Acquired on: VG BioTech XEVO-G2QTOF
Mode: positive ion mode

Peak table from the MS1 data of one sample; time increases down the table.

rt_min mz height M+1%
3.66 295.104 1.5e2 -
3.67 666.216 4.3e2 -
3.67 179.031 1.8e2 -
3.67 155.105 1.7e2 -
3.67 308.083 1.5e2 -
3.67 666.201 1.8e2 -
3.68 373.064 3.6e2 -
3.68 935.234 3.1e2 -
3.68 636.231 2.1e2 -
3.68 624.275 1.7e2 -
3.68 834.269 1.6e2 -
3.68 212.117 1.6e2 -
3.71 625.160 3.5e2 -
3.71 353.088 1.8e2 -
3.72 549.177 3.3e2 -
3.72 387.205 2.6e2 -
3.72 375.157 1.3e2 -
3.72 149.929 1.3e2 -
3.73 549.162 2.8e2 -
3.74 391.087 4.5e2 -
3.74 393.075 2.4e2 -
3.74 139.040 2.3e2 -
3.74 630.190 2.0e2 -
3.74 425.153 1.8e2 -
3.74 777.252 1.7e2 -
3.74 816.263 1.4e2 -
3.74 708.190 1.4e2 -
3.74 163.110 1.4e2 -
3.75 186.959 3.5e2 -
3.75 549.257 2.8e2 -
3.75 706.238 2.6e2 -
3.75 109.101 1.5e2 -
3.77 365.135 4.2e2 -
3.77 629.155 1.6e2 -
3.77 148.060 1.5e2 -
3.77 141.090 1.3e2 -
3.78 295.097 2.7e2 -
3.78 169.121 1.4e2 -
3.79 935.269 2.6e2 -
3.79 164.043 2.1e2 -
3.79 89.506 1.9e2 -
3.79 920.251 1.8e2 -
3.79 199.131 1.6e2 -
3.79 629.144 1.3e2 -
3.79 144.084 1.3e2 -
3.81 164.070 2.0e2 -
3.81 181.124 1.7e2 -
3.81 145.048 1.6e2 -
3.84 377.136 1.8e2 -
3.84 645.173 1.7e2 -
3.84 179.032 1.2e2 -
3.85 112.017 2.1e2 -
3.85 183.098 1.7e2 -
3.85 199.988 1.7e2 -
3.85 154.994 1.4e2 -
3.85 709.181 1.2e2 -
3.86 387.217 2.4e2 -
3.86 181.121 2.4e2 -
3.86 515.114 2.2e2 -
3.86 153.093 1.4e2 -
3.88 607.140 2.3e2 -
3.88 533.203 1.8e2 51
3.88 425.172 1.3e2 -
3.89 123.079 3.6e2 -
3.89 369.189 2.4e2 -
3.90 182.988 1.6e2 -
3.90 199.985 1.5e2 -
3.90 432.257 1.4e2 -
3.91 369.113 2.8e2 -
3.91 153.128 1.9e2 -
3.91 190.954 1.2e2 -
3.93 628.181 1.9e2 -
3.93 223.135 1.3e2 -
3.93 141.962 1.3e2 -
3.93 341.075 1.3e2 -
3.94 627.189 3.2e2 -
3.94 917.259 2.1e2 -
3.97 371.207 3.4e2 -
3.97 158.001 3.1e2 -
3.97 370.245 3.1e2 -
3.97 169.979 2.6e2 -
3.97 130.008 1.6e2 -
3.98 163.133 4.3e2 -
3.98 235.132 4.1e2 -
3.98 834.274 3.7e2 33
3.98 154.989 3.3e2 -
3.98 181.121 2.5e2 -
3.98 211.130 2.0e2 -
3.98 193.122 1.5e2 -
3.99 604.253 2.9e2 -
3.99 182.985 2.4e2 -
3.99 155.108 1.9e2 -
3.99 289.164 2.7e2 -
3.99 533.252 2.1e2 -
3.99 147.048 2.0e2 -
3.99 199.132 1.5e2 -
3.99 341.070 1.4e2 -
3.99 356.102 1.3e2 -
4.00 141.957 2.3e2 -
4.00 586.253 2.0e2 -
